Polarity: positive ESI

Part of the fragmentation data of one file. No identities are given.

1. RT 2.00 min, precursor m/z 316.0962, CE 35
mass/charge         Relative intensity
=======================================
213.076             100.0
204.058             11.7
140.074             9.1
204.045             8.9
214.079             6.5
100.023             6.2
214.066             5.0
158.031             4.8
141.105             4.3

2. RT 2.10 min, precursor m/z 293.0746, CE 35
mass/charge         Relative intensity
=======================================
161.032             100.0
276.144             20.6
274.092             7.0
275.139             5.0
265.059             4.8

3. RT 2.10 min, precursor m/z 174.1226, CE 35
mass/charge         Relative intensity
=======================================
71.059              100.0
86.062              80.8
125.074             59.8
88.089              51.3
156.117             17.6
105.076             12.5
112.078             12.2
60.082              9.7
88.049              8.0
144.081             6.3
158.064             5.4
70.066              5.1
69.035              4.3
58.049              4.3

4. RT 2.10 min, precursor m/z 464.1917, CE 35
mass/charge         Relative intensity
=======================================
288.159             100.0
284.020             42.6
204.063             12.8
384.034             12.2
289.163             11.1
445.998             5.3
317.996             5.3
342.990             5.2
299.985             5.0
446.078             4.2

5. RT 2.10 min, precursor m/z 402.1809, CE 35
mass/charge         Relative intensity
=======================================
342.148             100.0
281.161             42.9
211.144             38.1
264.134             32.8
384.104             19.2
366.093             10.9
343.151             9.9
268.049             9.7
286.060             8.3
321.965             5.9
384.133             5.7
245.077             5.6
226.107             5.4
385.132             4.8
358.064             4.7
330.148             4.6
153.066             4.4
304.961             4.4

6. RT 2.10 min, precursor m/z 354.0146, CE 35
mass/charge         Relative intensity
=======================================
300.040             100.0
236.024             31.0
330.326             14.1
239.100             10.8
178.086             9.3
301.044             8.9
273.076             7.8
282.030             7.8
255.065             7.4
224.996             7.4
219.967             6.9
326.019             6.2
260.009             6.1
241.999             6.0
335.160             5.6
292.014             5.6
201.956             4.9
177.066             4.7

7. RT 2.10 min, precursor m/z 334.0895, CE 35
mass/charge         Relative intensity
=======================================
158.056             100.0
158.027             7.9
274.165             5.7
315.138             5.5
117.085             4.4
261.090             4.1

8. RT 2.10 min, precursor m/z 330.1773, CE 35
mass/charge         Relative intensity
=======================================
114.066             100.0
314.123             35.7
136.076             29.3
312.106             27.2
154.086             25.8
312.015             25.0
217.118             22.4
227.048             21.9
271.038             21.2
284.126             19.9
154.050             18.1
169.134             17.6
155.031             17.4
271.081             15.5
313.058             15.5
250.144             15.3
144.065             12.5
314.088             10.9

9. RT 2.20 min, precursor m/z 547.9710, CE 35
mass/charge         Relative intensity
=======================================
197.987             100.0
293.028             82.8
468.033             59.3
293.008             45.2
197.976             43.6
467.990             38.7
373.992             30.0
373.051             21.1
373.962             18.9
199.025             8.7
294.031             6.2

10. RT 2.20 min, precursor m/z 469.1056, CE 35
mass/charge         Relative intensity
=======================================
394.054             100.0
223.026             37.4
298.061             35.6
241.088             31.6
376.076             24.3
298.040             18.8
395.091             16.5
223.012             15.9
376.045             14.4
451.112             14.4
241.072             14.4
451.072             10.0
395.057             9.5
394.033             9.2
298.112             5.6
348.097             5.5
441.108             5.4
316.123             5.0

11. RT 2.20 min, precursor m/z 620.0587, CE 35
mass/charge         Relative intensity
=======================================
444.027             100.0
317.995             24.7
299.985             23.1
540.102             18.6
476.017             10.0
445.030             9.1
541.100             4.3

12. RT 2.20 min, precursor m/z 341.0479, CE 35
mass/charge         Relative intensity
=======================================
165.019             100.0

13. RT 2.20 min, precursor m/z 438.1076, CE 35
mass/charge         Relative intensity
=======================================
417.413             100.0
408.407             51.6
393.983             41.6
426.418             21.2
420.095             20.0
428.920             18.6
417.914             18.3
357.903             10.6
408.909             9.9
340.081             7.7
309.065             5.8
305.080             5.5
394.985             4.9
311.939             4.8
358.093             4.7
321.934             4.5
399.402             4.0

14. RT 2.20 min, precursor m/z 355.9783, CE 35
mass/charge         Relative intensity
=======================================
355.978             100.0
276.021             65.5
283.974             44.1
258.010             24.7
294.032             18.4
265.962             17.5
337.967             17.1
214.021             14.3
221.984             13.7
239.994             12.5
276.004             11.4
180.038             6.5
187.108             5.9
277.024             5.6
285.009             4.9
315.957             4.8
180.102             4.7
328.973             4.6

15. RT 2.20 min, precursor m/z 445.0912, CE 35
mass/charge         Relative intensity
=======================================
269.059             100.0
180.011             38.2
270.062             7.3
427.081             4.6

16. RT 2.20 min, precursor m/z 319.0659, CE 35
mass/charge         Relative intensity
=======================================
143.030             100.0
144.041             4.6

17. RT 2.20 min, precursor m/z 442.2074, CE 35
mass/charge         Relative intensity
=======================================
266.175             100.0
285.069             35.1
267.178             9.2
309.069             9.0
327.080             4.5

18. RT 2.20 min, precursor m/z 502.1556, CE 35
mass/charge         Relative intensity
=======================================
357.100             100.0
359.029             64.0
321.082             45.9
299.008             39.3
182.081             25.9
327.039             20.4
404.997             20.0
377.039             17.3
485.061             9.5
358.044             9.3
145.050             9.3
485.347             9.1
243.018             9.0
341.017             8.7
485.214             8.6
317.017             7.7
348.095             7.3
225.007             7.1

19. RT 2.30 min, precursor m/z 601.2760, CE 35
mass/charge         Relative intensity
=======================================
592.766             100.0
592.270             93.6
508.243             44.2
583.760             41.4
593.265             36.1
583.265             28.3
587.278             25.1
499.731             21.6
584.259             20.5
508.745             18.6
443.225             16.2
573.263             15.7
587.779             13.6
456.150             13.1
536.754             12.0
574.752             11.6
527.749             10.8
499.239             10.4

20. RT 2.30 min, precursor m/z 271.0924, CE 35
mass/charge         Relative intensity
=======================================
138.984             100.0

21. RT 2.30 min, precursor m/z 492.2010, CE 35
mass/charge         Relative intensity
=======================================
371.181             100.0
353.171             50.3
474.968             23.5
310.938             17.1
328.948             16.9
412.055             15.3
474.191             12.9
372.184             12.7
354.174             8.7
335.160             8.0
223.144             6.0
395.033             5.0
377.105             4.0

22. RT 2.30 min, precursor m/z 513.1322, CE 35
mass/charge         Relative intensity
=======================================
438.100             100.0
393.163             31.9
420.089             19.6
285.108             13.7
298.052             13.3
495.121             13.1
204.086             11.9
439.103             10.0
366.139             9.1
415.914             7.6
223.020             7.2
434.043             5.9
352.063             5.8
472.835             5.8
414.776             5.3
423.865             5.0
336.144             4.8
422.866             4.6

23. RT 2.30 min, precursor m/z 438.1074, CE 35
mass/charge         Relative intensity
=======================================
417.413             100.0
408.407             47.5
428.921             23.7
426.418             20.0
417.914             19.9
393.983             15.3
408.909             11.4
420.094             10.3
311.939             5.5
340.080             4.4
426.920             4.3

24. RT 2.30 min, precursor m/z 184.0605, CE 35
mass/charge         Relative intensity
=======================================
167.049             100.0
167.086             11.2
157.076             8.4
168.060             6.4
140.074             6.0
157.101             6.0
140.999             4.8
70.066              4.4
143.963             4.4
142.036             4.1

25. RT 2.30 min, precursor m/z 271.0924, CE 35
mass/charge         Relative intensity
=======================================
138.938             100.0

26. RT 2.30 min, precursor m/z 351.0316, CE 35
mass/charge         Relative intensity
=======================================
308.054             100.0
154.053             70.6
308.030             51.6
188.042             24.8
154.002             21.8
136.041             19.8
187.029             13.5
261.026             11.2
188.031             9.9
186.035             8.8
262.046             8.5
186.009             8.5
178.003             7.8
291.022             6.8
333.056             6.8
307.973             6.4
333.030             6.3
307.995             5.6

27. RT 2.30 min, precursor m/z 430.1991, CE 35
mass/charge         Relative intensity
=======================================
386.683             100.0
254.139             48.7
402.209             47.3
387.151             44.2
387.184             36.1
421.193             33.6
332.920             26.2
412.160             23.1
254.102             22.9
201.087             20.9
350.930             15.8
332.074             14.0
189.087             13.2
298.114             12.6
173.092             12.3
421.695             11.3
376.187             10.2
236.128             10.2

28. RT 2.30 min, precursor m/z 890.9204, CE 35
mass/charge         Relative intensity
=======================================
673.857             100.0
674.860             14.7
830.772             13.0
672.849             11.3
777.860             8.5

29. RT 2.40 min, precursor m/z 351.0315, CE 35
mass/charge         Relative intensity
=======================================
186.026             100.0
308.054             47.7
261.043             42.6
154.052             37.0
308.031             23.2
261.025             21.6
188.041             13.3
154.002             11.6
136.041             9.6
187.029             7.3
176.074             6.1
188.031             5.5
333.029             4.3
333.056             4.3

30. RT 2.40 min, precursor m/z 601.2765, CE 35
mass/charge         Relative intensity
=======================================
592.766             100.0
592.270             94.4
508.244             44.8
583.760             43.1
593.265             40.4
587.278             28.0
583.264             27.8
499.731             27.3
508.745             20.1
456.150             17.8
584.259             17.4
443.225             16.8
573.265             14.7
578.768             12.7
527.749             12.6
587.780             12.4
536.754             12.4
499.238             11.8
